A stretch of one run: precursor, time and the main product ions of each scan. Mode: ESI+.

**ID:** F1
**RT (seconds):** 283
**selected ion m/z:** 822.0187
m/z (Th)  abundance
268.815  415
320.901  717
402.002  500
421.054  1000
467.001  632
505.393  679
553.154  491
557.005  528
581.939  387
586.508  434
595.201  698
621.928  764
636.799  453
637.755  698
655.982  887
660.891  594
682.042  481
692.855  491
694.807  500
696.927  585
706.647  708
706.920  387

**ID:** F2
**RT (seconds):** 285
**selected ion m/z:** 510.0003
m/z (Th)  abundance
209.111  653
226.989  581
286.852  581
302.957  831
314.932  524
330.855  1000
333.802  557
347.006  508
350.991  855
352.838  839
359.128  444
377.830  242
381.432  524
391.078  597
395.480  669
403.915  452
451.825  476
454.877  693
465.848  476
466.769  436
470.954  500
492.020  629

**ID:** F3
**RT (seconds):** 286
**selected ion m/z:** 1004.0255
m/z (Th)  abundance
329.174  116
364.911  83
409.736  102
478.988  97
544.958  117
546.758  95
606.237  130
614.725  181
659.929  90
702.545  90
758.599  100
760.711  83
795.986  102
825.698  111
844.931  90
852.027  130
858.040  84
868.961  105
943.991  1000
944.998  397
956.956  102
983.368  90

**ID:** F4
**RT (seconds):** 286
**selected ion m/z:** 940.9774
m/z (Th)  abundance
188.961  732
386.997  504
395.478  764
411.027  471
418.815  545
424.475  553
426.423  805
451.502  1000
476.970  789
492.963  683
498.496  545
502.879  553
548.972  439
570.515  471
663.863  553
668.809  512
721.548  561
767.444  447
850.701  878
852.329  455
863.669  406
865.291  431

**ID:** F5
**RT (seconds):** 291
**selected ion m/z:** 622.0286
m/z (Th)  abundance
229.898  106
237.038  101
245.931  95
271.088  105
285.035  97
304.942  150
333.984  130
339.219  121
375.067  140
379.719  129
395.246  113
402.872  100
420.982  109
428.929  126
435.959  138
454.797  106
539.011  93
540.000  161
553.221  122
558.032  158
580.735  119
622.033  1000

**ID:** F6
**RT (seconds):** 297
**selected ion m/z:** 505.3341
m/z (Th)  abundance
274.949  71
311.005  44
335.204  91
336.923  93
350.922  81
355.034  51
362.863  68
382.976  80
418.940  84
430.913  60
442.005  39
480.935  129
502.336  52
503.334  85
505.335  1000

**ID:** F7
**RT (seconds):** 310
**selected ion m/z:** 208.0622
m/z (Th)  abundance
178.076  746
181.083  702
182.027  866
182.097  463
184.113  1000
185.121  948

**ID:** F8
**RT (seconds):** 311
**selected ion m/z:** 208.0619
m/z (Th)  abundance
184.113  1000
196.551  396

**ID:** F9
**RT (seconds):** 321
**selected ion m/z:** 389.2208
m/z (Th)  abundance
204.950  129
207.107  161
212.949  140
215.086  132
229.110  429
230.115  1000
231.124  496
237.047  183
259.909  210
261.096  150
271.082  132
275.117  185
301.065  112
335.182  187
350.020  156
350.870  161
354.198  147
370.967  149
371.213  111
387.129  232
387.230  141
387.266  207

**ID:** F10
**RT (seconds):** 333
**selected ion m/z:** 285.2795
m/z (Th)  abundance
174.917  73
184.112  58
212.101  142
237.012  66
240.104  36
248.911  63
268.096  1000
268.142  33
269.103  61
270.102  75
279.102  69
280.069  66

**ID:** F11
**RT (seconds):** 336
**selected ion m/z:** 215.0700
m/z (Th)  abundance
169.085  58
179.075  56
184.110  763
185.129  78
195.104  52
196.111  113
212.107  1000
213.112  105
213.145  69

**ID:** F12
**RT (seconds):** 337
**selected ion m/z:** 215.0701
m/z (Th)  abundance
180.166  121
184.070  79
184.113  999
185.116  86
190.090  84
191.069  73
196.965  77
212.108  1000
213.103  261

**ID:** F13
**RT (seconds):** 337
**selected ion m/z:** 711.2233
m/z (Th)  abundance
336.116  34
398.090  618
399.097  112
416.102  1000
417.107  233
418.116  33

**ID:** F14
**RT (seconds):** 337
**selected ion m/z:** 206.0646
m/z (Th)  abundance
185.124  1000

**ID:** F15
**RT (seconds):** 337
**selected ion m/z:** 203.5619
m/z (Th)  abundance
202.106  1000

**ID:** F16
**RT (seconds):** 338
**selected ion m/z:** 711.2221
m/z (Th)  abundance
294.096  88
310.080  133
336.129  116
347.091  99
363.878  102
364.110  184
367.940  87
372.704  121
388.070  94
398.093  837
399.089  139
416.101  1000
417.013  90
417.103  378
451.871  116
504.878  98
511.777  78
514.782  312
548.799  159
569.074  88
617.106  84
624.974  99

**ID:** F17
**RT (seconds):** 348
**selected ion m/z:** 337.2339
m/z (Th)  abundance
219.022  263
224.124  117
233.070  85
234.851  87
255.119  98
256.261  404
256.902  146
258.973  87
263.141  144
267.063  143
285.001  148
321.203  109
322.215  100
330.886  97
332.798  92
337.239  1000

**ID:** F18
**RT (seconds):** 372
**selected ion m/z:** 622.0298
m/z (Th)  abundance
228.134  129
253.081  80
265.074  86
323.269  182
337.109  110
339.105  109
348.025  148
358.682  88
390.744  97
394.979  123
430.800  86
471.044  141
473.023  121
473.842  80
483.915  109
494.793  124
499.152  105
528.976  83
540.001  146
546.651  162
550.893  88
622.023  1000

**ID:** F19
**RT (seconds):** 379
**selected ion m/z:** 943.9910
m/z (Th)  abundance
211.059  577
222.109  821
250.073  586
264.784  496
333.243  626
382.742  536
384.095  911
399.410  520
403.372  650
412.309  813
474.315  911
507.495  586
615.866  683
617.201  715
630.047  643
727.776  593
744.849  504
808.189  1000
830.716  586
842.825  561
843.955  650
934.970  536

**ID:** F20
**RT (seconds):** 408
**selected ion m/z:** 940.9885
m/z (Th)  abundance
242.147  844
395.991  689
413.271  578
425.285  767
460.972  878
478.031  567
497.986  600
585.093  956
611.032  700
646.951  745
675.275  500
682.634  678
728.037  844
744.395  522
753.491  833
756.949  533
777.463  567
798.065  944
831.576  611
891.050  589
902.020  1000
940.999  733

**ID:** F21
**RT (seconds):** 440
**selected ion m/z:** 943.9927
m/z (Th)  abundance
176.033  81
298.012  90
324.824  74
358.286  85
398.918  93
461.864  70
482.818  74
527.061  120
532.667  112
584.212  74
642.768  74
662.537  77
664.042  97
664.617  103
683.638  73
745.801  91
762.790  81
803.017  88
818.755  103
872.995  77
906.392  75
943.989  1000

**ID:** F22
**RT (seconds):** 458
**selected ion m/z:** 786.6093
m/z (Th)  abundance
184.073  1000
185.073  116
233.029  69
286.953  56
320.905  53
328.937  95
368.979  55
401.865  54
433.158  64
446.119  51
456.207  64
496.940  67
551.502  63
562.105  62
582.028  71
603.527  117
629.152  51
672.428  62
697.176  67
720.175  76
726.059  86
761.022  53

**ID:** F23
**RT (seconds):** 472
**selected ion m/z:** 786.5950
m/z (Th)  abundance
184.072  1000
185.076  102
218.936  75
223.205  95
262.111  69
264.974  80
267.259  92
415.242  81
444.948  54
514.857  83
520.262  74
523.463  72
536.475  61
538.025  71
551.503  71
562.582  68
598.292  60
599.513  103
690.408  71
690.519  59
759.011  56
783.577  129

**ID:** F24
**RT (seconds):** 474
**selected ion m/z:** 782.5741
m/z (Th)  abundance
184.073  1000
312.779  127
362.113  104
374.724  96
375.031  98
427.093  114
454.224  142
530.043  99
530.117  112
541.243  96
557.926  152
565.087  116
581.263  99
599.494  174
609.463  119
613.277  101
661.059  94
663.290  116
705.869  121
714.291  124
723.496  101
726.568  111

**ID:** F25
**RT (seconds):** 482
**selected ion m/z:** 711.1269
m/z (Th)  abundance
258.815  146
299.087  151
307.148  140
307.219  158
357.072  116
365.262  200
371.112  170
384.221  122
388.257  216
396.742  106
449.195  265
467.285  122
491.316  135
522.862  140
523.471  125
538.494  137
566.936  122
594.669  161
621.043  122
644.997  135
666.654  137
711.131  1000

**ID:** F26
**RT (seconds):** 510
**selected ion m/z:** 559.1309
m/z (Th)  abundance
223.064  118
224.064  98
225.042  197
226.047  47
228.031  49
269.008  41
269.993  38
283.051  110
285.011  82
285.046  46
286.011  83
287.006  203
288.005  61
299.056  108
300.062  180
301.058  191
303.070  36
355.069  83
357.070  239
358.061  68
359.064  44
559.130  1000

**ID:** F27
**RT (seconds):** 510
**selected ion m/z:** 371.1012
m/z (Th)  abundance
223.016  77
227.035  50
247.027  62
266.997  304
267.996  76
268.975  116
269.025  71
269.974  109
281.052  236
282.052  83
283.031  211
285.011  1000
285.082  94
286.007  205
287.006  139
299.061  334
300.068  77
301.068  130
302.079  55
303.020  312
329.166  69
369.299  67

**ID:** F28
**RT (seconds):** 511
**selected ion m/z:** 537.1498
m/z (Th)  abundance
207.031  115
223.061  375
224.063  170
225.046  166
227.040  76
267.000  280
268.989  193
269.979  107
281.051  160
282.271  77
283.035  104
285.009  439
286.009  225
287.010  90
297.083  78
299.060  583
300.061  175
303.013  98
304.017  90
355.070  1000
356.072  101
357.064  244

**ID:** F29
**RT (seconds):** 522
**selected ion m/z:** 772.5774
m/z (Th)  abundance
172.186  102
184.075  1000
184.104  196
186.080  140
265.195  235
327.312  132
366.820  102
374.722  102
378.272  154
537.497  116
575.510  156
585.490  126
589.509  190
591.546  124
602.515  148
605.571  126
676.546  102
690.996  158
717.460  146
735.434  116
770.582  114
770.751  134

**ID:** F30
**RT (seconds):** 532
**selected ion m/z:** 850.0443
m/z (Th)  abundance
192.992  50
204.032  52
342.765  55
392.208  52
408.888  70
487.193  67
488.350  42
507.722  48
510.954  47
556.870  68
575.509  57
577.511  109
578.538  64
613.590  79
652.554  59
666.256  65
723.525  66
736.520  42
774.373  53
808.001  1000
809.007  180
827.242  64

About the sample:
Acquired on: maXis
Run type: standard
Method: C18 reversed phase, ESI, maXis Q-TOF
Data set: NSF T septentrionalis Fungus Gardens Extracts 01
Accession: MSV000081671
